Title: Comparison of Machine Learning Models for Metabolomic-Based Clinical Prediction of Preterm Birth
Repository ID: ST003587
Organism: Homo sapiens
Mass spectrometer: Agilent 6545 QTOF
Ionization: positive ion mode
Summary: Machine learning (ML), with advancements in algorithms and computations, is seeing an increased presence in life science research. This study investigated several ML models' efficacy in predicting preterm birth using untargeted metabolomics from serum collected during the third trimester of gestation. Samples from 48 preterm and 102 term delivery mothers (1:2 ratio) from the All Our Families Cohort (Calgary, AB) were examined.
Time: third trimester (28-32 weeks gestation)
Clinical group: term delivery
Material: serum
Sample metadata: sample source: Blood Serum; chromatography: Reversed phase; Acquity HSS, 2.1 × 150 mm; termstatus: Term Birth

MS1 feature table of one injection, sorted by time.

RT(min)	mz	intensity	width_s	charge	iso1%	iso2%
9.44	309.204	6.1e2	6	-	-	-
9.44	326.231	9.0e2	6	-	-	-
9.45	629.395	7.1e2	13	-	-	-
9.45	502.837	1.1e3	10	2	57	-
9.47	367.207	1.3e3	4	1	26	-
9.47	607.884	5.6e2	12	-	-	-
9.47	485.144	1.3e3	3	-	-	-
9.47	478.291	7.7e2	3	-	-	-
9.48	265.108	9.4e2	4	-	-	-
9.48	325.176	8.9e2	7	-	-	-
9.48	660.486	5.5e2	12	-	-	-
9.48	513.244	2.2e3	4	1	30	-
9.48	472.310	6.1e2	12	-	-	-
9.49	337.103	2.2e3	3	1	18	-
9.50	387.269	8.9e2	7	-	-	-
9.50	607.383	8.8e2	11	-	-	-
9.51	249.182	1.3e3	6	-	-	-
9.51	481.325	6.4e2	14	-	-	-
9.52	348.129	6.3e2	3	-	-	-
9.52	239.127	5.8e2	3	-	-	-
9.53	346.132	1.1e3	4	-	-	-
9.53	311.197	8.5e2	4	-	-	-
9.53	585.370	7.3e2	13	2	67	-
9.53	317.171	1.9e3	4	-	-	-
9.53	480.824	1.3e3	13	-	-	-
9.53	368.114	1.1e3	3	-	-	-
9.53	370.111	8.2e2	3	-	-	-
9.53	305.170	5.1e2	5	-	-	-
9.53	502.291	5.0e2	5	-	-	-
9.54	279.156	3.5e3	5	-	-	-
9.54	288.632	1.1e3	4	2	54	-
9.54	359.218	6.8e2	10	-	-	-
9.54	287.632	6.4e2	4	-	-	-
9.54	604.290	5.7e2	4	-	-	-
9.54	610.306	5.4e2	4	-	-	-
9.54	627.297	6.0e2	3	-	-	-
9.54	539.312	5.7e2	4	2	59	-
9.55	644.401	7.9e2	14	2	77	-
9.56	504.304	1.1e3	4	-	-	-
9.56	260.639	8.3e2	5	-	-	-
9.56	482.322	2.6e3	5	-	-	-
9.56	622.418	1.6e3	11	1	21	-
9.56	357.277	1.1e3	4	-	-	-
9.56	616.460	6.5e2	10	-	-	-
9.56	209.153	5.6e2	4	-	-	-
9.57	389.264	5.9e2	7	-	-	-
9.58	200.200	7.3e2	5	-	-	-
9.58	568.337	9.7e2	4	-	-	-
9.59	566.319	2.1e3	5	1	29	-
9.59	291.646	1.8e3	4	2	37	-
9.59	458.811	1.2e3	11	-	-	-
9.59	391.207	5.5e2	6	-	-	-
9.59	622.389	1.2e3	12	2	69	-
9.60	450.297	7.6e2	12	2	53	-
9.60	563.357	7.3e2	11	-	-	-
9.60	373.197	7.3e2	5	-	-	-
9.61	347.161	1.2e3	4	-	-	-
9.62	257.174	5.4e2	4	-	-	-
9.63	531.291	5.0e2	5	-	-	-
9.64	168.578	9.8e2	4	-	-	-
9.64	347.180	8.6e2	5	-	-	-
9.64	459.312	6.1e2	11	-	-	-
9.64	271.136	5.5e2	6	-	-	-
9.64	485.308	5.2e2	7	-	-	-
9.64	258.623	1.2e3	3	-	-	-
9.64	481.275	8.8e2	4	-	-	-
9.64	333.166	7.5e2	5	-	-	-
9.65	600.375	1.8e3	12	2	60	-
9.65	500.273	1.6e3	3	1	28	-
9.65	313.096	1.0e3	4	-	-	-
9.65	527.302	7.8e2	3	-	-	-
9.65	513.243	7.7e2	4	-	-	-
9.65	282.622	5.2e2	3	-	-	-
9.65	317.171	9.1e2	4	-	-	-
9.65	259.128	7.4e2	3	-	-	-
9.65	548.274	6.8e2	4	-	-	-
9.65	311.125	5.6e2	4	-	-	-
9.65	201.976	5.6e2	40	-	-	-
9.66	578.391	1.6e3	9	-	-	-
9.66	335.217	8.8e2	3	-	-	-
9.66	462.292	7.1e2	12	-	-	-
9.67	270.623	8.4e2	3	-	-	-
9.67	428.284	5.6e2	14	2	55	-
9.68	578.362	2.0e3	14	2	66	-
9.68	436.798	1.2e3	11	2	54	-
9.68	524.272	1.2e3	3	-	-	-
9.68	572.434	6.6e2	10	-	-	-
9.68	597.897	6.0e2	13	-	-	-
9.69	140.067	2.4e3	2	-	-	-
9.69	271.168	8.0e2	3	-	-	-
9.69	575.884	7.4e2	14	-	-	-
9.70	627.297	2.9e3	6	-	-	-
9.70	303.646	1.2e3	4	2	33	-
9.70	294.205	1.2e3	4	-	-	-
9.70	853.528	5.9e2	2	-	-	-
9.70	579.365	5.1e2	17	-	-	-
9.70	287.129	1.5e3	7	1	32	-
9.70	621.280	1.1e3	7	-	-	-
9.70	642.245	6.7e2	7	-	-	-
9.70	281.643	5.9e2	5	-	-	-
